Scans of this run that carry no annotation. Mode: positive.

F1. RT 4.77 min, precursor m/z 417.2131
103.0417/15;
215.0607/15;
234.0822/7;
249.0914/10;
267.0512/7;
294.1054/8;
325.1072/8;
327.1841/9;
328.1878/10;
331.2096/10;
337.2066/9;
343.2140/8;
357.1820/10;
378.9157/7;
398.9142/8;
410.8372/9;
414.4299/8;
417.2093/100

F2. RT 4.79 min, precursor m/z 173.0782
76.0393/4;
90.9019/3;
125.9656/2;
127.9796/3;
128.9979/3;
129.0571/3;
131.9255/10;
133.9324/4;
137.9631/3;
149.1000/3;
149.9413/3;
151.9630/4;
154.9597/2;
155.9763/4;
173.0769/100

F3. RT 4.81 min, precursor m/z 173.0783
92.9664/4;
123.9529/2;
131.9286/12;
131.9483/3;
137.1312/2;
149.0419/5;
149.9380/11;
150.9706/2;
151.9439/2;
155.0007/2;
156.9646/3;
161.1036/4;
173.0781/100

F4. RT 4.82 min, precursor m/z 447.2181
142.0181/9;
182.0422/12;
243.1245/10;
257.9415/15;
260.8991/14;
284.9341/9;
317.1771/10;
327.1532/14;
327.1859/12;
340.0718/13;
387.1954/12;
388.1886/10;
389.2230/10;
395.1343/11;
414.4924/11;
430.1488/11;
445.2456/12;
447.2192/100

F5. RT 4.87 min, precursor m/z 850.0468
184.0787/14;
196.1466/13;
245.0971/15;
281.0273/12;
319.9255/17;
326.1657/12;
328.9674/11;
403.9108/17;
421.2333/19;
538.7689/15;
675.9877/17;
677.3696/13;
685.9059/11;
802.9549/11;
807.2104/13;
808.0007/100;
809.0146/32;
850.0434/89

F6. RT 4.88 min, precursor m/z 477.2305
117.0706/11;
118.9219/14;
154.9447/11;
176.9395/10;
185.1528/12;
197.0835/10;
257.0818/13;
297.9084/10;
304.8979/9;
328.8714/14;
336.1681/12;
339.1607/13;
387.1980/11;
400.9102/11;
417.2036/10;
447.2297/14;
450.1883/11;
477.2321/100

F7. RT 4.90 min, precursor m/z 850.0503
120.0813/9;
292.0901/7;
384.2898/8;
395.8512/7;
400.7339/8;
411.4088/7;
451.9570/8;
476.8100/7;
479.2095/9;
546.9022/8;
593.9509/7;
601.9834/7;
675.9791/9;
715.0231/8;
807.9971/100;
808.9743/8;
809.0250/15;
850.0466/17

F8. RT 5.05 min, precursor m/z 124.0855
81.0692/11;
91.0333/16;
99.0251/12;
100.0347/11;
113.0351/12;
117.9600/9;
124.0878/100

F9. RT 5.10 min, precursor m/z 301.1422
143.0854/43;
156.8920/41;
167.1389/41;
197.9752/41;
215.0232/43;
218.0279/41;
234.9041/43;
241.2133/37;
252.8016/44;
253.0389/100;
261.0446/41;
261.0894/37;
267.9017/48;
272.0819/39;
272.8938/52;
279.0775/72;
283.1666/48;
284.1112/56

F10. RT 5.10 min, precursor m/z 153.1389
112.9647/6;
130.9684/10;
132.0741/13;
134.0574/10;
153.1377/100

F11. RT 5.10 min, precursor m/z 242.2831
85.1010/6;
86.1059/7;
98.9764/7;
115.0530/9;
152.9892/10;
159.0059/11;
173.9839/8;
177.9782/5;
183.1875/16;
184.0738/7;
197.0188/6;
201.1085/11;
205.1435/6;
215.8518/9;
223.0369/7;
226.8966/9;
230.9078/9;
242.2841/100

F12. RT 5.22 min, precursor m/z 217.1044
113.0357/5;
133.9303/13;
151.9517/7;
168.9941/5;
172.0698/7;
175.0325/5;
178.9896/4;
181.9449/4;
192.9607/2;
193.2094/4;
194.0128/5;
195.0125/4;
196.0874/3;
199.0948/4;
201.1178/5;
217.1029/100

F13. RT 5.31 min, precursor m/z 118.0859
101.0598/9;
118.0853/100

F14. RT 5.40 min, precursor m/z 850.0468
100.9507/8;
331.0813/9;
340.3039/9;
515.9740/8;
523.9443/9;
563.9668/10;
638.1355/8;
653.3044/8;
686.1620/8;
688.6705/10;
807.8956/8;
808.0031/100;
809.0129/13;
809.8779/7;
809.9991/10;
810.9445/13;
846.4883/11;
850.0486/67

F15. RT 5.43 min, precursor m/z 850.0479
185.1701/10;
227.9261/10;
254.9732/9;
266.8535/8;
377.0236/9;
389.9504/12;
391.9293/10;
393.9623/8;
451.9484/9;
614.8327/9;
675.9949/13;
737.6682/11;
744.7252/9;
766.9266/8;
807.9378/13;
808.0012/100;
809.0007/22;
850.0605/23

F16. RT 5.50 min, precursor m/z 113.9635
99.0065/23;
106.0161/29;
107.9810/33;
110.0161/26;
113.9635/100

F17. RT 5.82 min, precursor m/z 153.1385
146.9739/5;
153.1389/100

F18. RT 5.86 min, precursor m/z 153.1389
109.0539/9;
113.0680/10;
131.9544/10;
133.9331/7;
153.1391/100

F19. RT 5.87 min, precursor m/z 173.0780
122.1179/4;
133.9312/2;
144.9834/4;
149.9250/3;
149.9433/3;
150.0338/5;
151.9391/4;
155.0845/3;
157.1367/5;
173.0778/100

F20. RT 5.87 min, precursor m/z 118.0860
98.9735/6;
118.0841/100

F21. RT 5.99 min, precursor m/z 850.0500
89.0622/15;
97.0273/11;
223.9083/12;
245.9303/13;
318.9402/13;
320.9055/22;
365.9489/12;
474.1051/12;
478.3287/11;
517.7578/13;
543.9618/26;
588.9875/11;
609.3284/12;
675.9841/14;
807.7319/14;
807.9990/100;
809.0135/58;
848.4685/12

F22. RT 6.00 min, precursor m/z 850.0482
115.9645/12;
175.9900/19;
245.9295/10;
280.9383/10;
317.9372/13;
361.1403/8;
408.3215/8;
472.9769/12;
565.8763/8;
605.5505/9;
609.3112/8;
655.9808/8;
767.9703/8;
788.8169/8;
807.9963/100;
809.0200/12;
810.0128/9;
850.0394/48

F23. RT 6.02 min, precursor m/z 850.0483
86.0931/13;
121.0878/14;
206.0423/12;
207.9165/12;
208.9342/12;
248.9085/15;
282.0703/12;
290.9434/13;
313.2720/14;
345.1405/12;
480.9012/16;
655.9891/13;
675.9775/16;
700.6788/13;
807.9984/100;
808.9918/26;
814.2963/12;
816.8784/16

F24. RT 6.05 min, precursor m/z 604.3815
144.0756/18;
163.0817/20;
177.1273/100;
207.0986/25;
219.1378/33;
263.1232/12;
263.1681/66;
279.0676/13;
312.9405/11;
367.1760/11;
373.2050/11;
440.7283/11;
475.2298/26;
517.0759/11;
543.5584/20;
558.2594/17;
563.6503/13;
604.3757/66

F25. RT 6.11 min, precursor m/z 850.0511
125.0348/10;
129.0686/10;
135.0046/8;
138.0941/9;
282.9544/8;
299.2581/8;
334.0847/8;
359.9459/10;
480.7446/9;
515.0205/8;
545.4422/12;
563.9736/9;
669.4147/9;
696.4891/10;
787.2171/8;
805.2048/9;
807.9985/100;
833.4019/8

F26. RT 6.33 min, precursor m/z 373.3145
129.0609/15;
156.9944/14;
176.9453/10;
178.0022/11;
191.0273/13;
225.0746/10;
225.9908/13;
237.1274/15;
261.9413/10;
263.2350/11;
268.2708/10;
269.2609/13;
289.9478/13;
322.8802/13;
335.1639/15;
337.0475/9;
348.0021/15;
373.3134/100

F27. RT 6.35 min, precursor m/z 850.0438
172.0051/14;
175.9898/19;
215.0907/15;
236.9622/14;
359.9330/17;
478.3510/28;
560.5735/13;
602.2072/19;
636.6582/16;
646.3648/17;
655.9716/17;
675.9702/22;
697.8618/21;
721.2471/14;
807.9340/18;
807.9975/100;
808.9970/42;
850.0385/27

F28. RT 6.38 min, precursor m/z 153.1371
112.0839/12;
112.9676/11;
120.0222/13;
123.0926/11;
135.9261/9;
142.9662/11;
153.1379/100

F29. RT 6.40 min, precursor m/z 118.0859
91.9616/6;
118.0857/100

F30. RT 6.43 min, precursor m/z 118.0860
116.9703/21;
117.0209/8;
117.9593/17;
117.9771/15;
118.0849/100

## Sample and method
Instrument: maXis
Run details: run type: blank
Title: CalTech murine model autism study
